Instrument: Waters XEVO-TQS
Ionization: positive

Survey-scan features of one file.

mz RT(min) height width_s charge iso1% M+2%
68.487 3.01 1.9e6 71 - - -
126.061 3.04 7.6e6 16 - - -
128.366 3.04 5.9e6 24 - - -
129.903 3.04 4.3e6 10 - - -
86.868 3.04 4.1e6 20 - - -
84.882 3.04 3.6e6 31 - - -
85.075 3.04 3.5e6 31 - - -
130.159 3.04 3.5e6 22 - - -
221.604 3.04 3.0e6 114 - - -
139.125 3.04 2.7e6 22 - - -
293.128 3.04 2.7e6 43 - - -
129.711 3.04 2.6e6 10 - - -
134.322 3.04 2.0e6 20 - - -
125.805 3.08 6.0e6 16 - - -
86.740 3.08 5.9e6 14 - - -
86.996 3.08 5.8e6 10 - - -
87.060 3.08 5.4e6 14 - - -
86.676 3.08 4.8e6 10 - - -
86.804 3.08 4.6e6 8 - - -
86.932 3.08 4.2e6 16 - - -
127.918 3.08 3.9e6 10 - - -
87.188 3.08 3.9e6 47 - - -
182.030 3.08 3.1e6 57 - - -
235.627 3.08 3.0e6 33 - - -
139.061 3.08 2.1e6 12 - - -
97.883 3.08 2.0e6 20 - - -
87.252 3.11 5.7e6 10 - - -
127.790 3.11 4.9e6 14 - - -
128.046 3.11 4.7e6 20 - - -
87.124 3.11 4.5e6 12 - - -
128.238 3.11 4.3e6 24 - - -
127.854 3.11 4.1e6 45 - - -
194.709 3.11 2.9e6 31 - - -
223.653 3.11 2.8e6 16 - - -
55.999 3.11 2.6e6 14 - - -
177.291 3.11 2.3e6 43 - - -
145.657 3.11 2.1e6 24 - - -
222.692 3.11 2.1e6 20 - - -
233.642 3.11 2.1e6 31 - - -
148.794 3.14 3.7e6 16 - - -
98.139 3.14 3.1e6 16 - - -
292.936 3.14 2.9e6 98 - - -
149.179 3.14 2.5e6 33 - - -
182.350 3.14 2.3e6 31 - - -
220.579 3.14 2.1e6 35 - - -
295.881 3.14 2.1e6 59 - - -
111.203 3.18 1.2e7 16 - - -
111.011 3.18 1.1e7 14 - - -
149.243 3.18 2.7e6 8 - - -
149.115 3.18 2.6e6 37 - - -
117.543 3.18 2.0e6 20 - - -
133.681 3.18 2.0e6 20 - - -
160.513 3.18 1.6e6 12 - - -
110.755 3.21 8.6e6 10 - - -
110.563 3.21 6.5e6 8 - - -
125.997 3.21 6.2e6 20 - - -
222.308 3.21 4.8e6 259 - - -
220.899 3.21 4.1e6 49 - - -
148.666 3.21 3.2e6 41 - - -
239.021 3.21 2.8e6 41 - - -
293.320 3.21 2.1e6 12 - - -
251.827 3.21 2.1e6 12 - - -
138.676 3.21 1.9e6 22 - - -
131.248 3.25 1.2e7 16 - - -
110.627 3.25 1.1e7 8 - - -
111.267 3.25 1.1e7 18 - - -
110.883 3.25 1.0e7 14 - - -
131.376 3.25 9.7e6 18 - - -
110.819 3.25 9.4e6 16 - - -
111.139 3.25 8.9e6 14 - - -
131.184 3.25 8.7e6 16 - - -
111.972 3.28 6.8e6 6 - - -
111.780 3.28 4.8e6 43 - - -
176.907 3.28 2.8e6 65 - - -
99.484 3.28 2.5e6 24 - - -
199.127 3.28 2.4e6 24 - - -
168.710 3.28 2.1e6 12 - - -
292.744 3.31 2.8e6 24 - - -
154.942 3.31 2.7e6 20 - - -
157.952 3.31 2.6e6 12 - - -
131.504 3.31 2.4e6 18 - - -
129.839 3.31 2.4e6 12 - - -
295.753 3.31 2.2e6 16 - - -
122.026 3.31 2.1e6 14 - - -
176.651 3.31 2.0e6 14 - - -
293.384 3.31 1.9e6 27 - - -
221.219 3.35 3.5e6 126 - - -
293.256 3.35 3.3e6 37 - - -
56.127 3.35 3.1e6 18 - - -
292.872 3.35 3.1e6 67 - - -
176.843 3.35 3.0e6 67 - - -
220.771 3.35 2.8e6 27 - - -
134.258 3.35 2.7e6 53 - - -
296.009 3.35 2.6e6 10 - - -
293.192 3.35 2.4e6 31 - - -
292.808 3.35 2.3e6 51 - - -
130.928 3.38 1.4e7 29 - - -
150.331 3.38 3.5e6 63 - - -
100.637 3.38 3.3e6 69 - - -
222.948 3.38 3.3e6 133 - - -
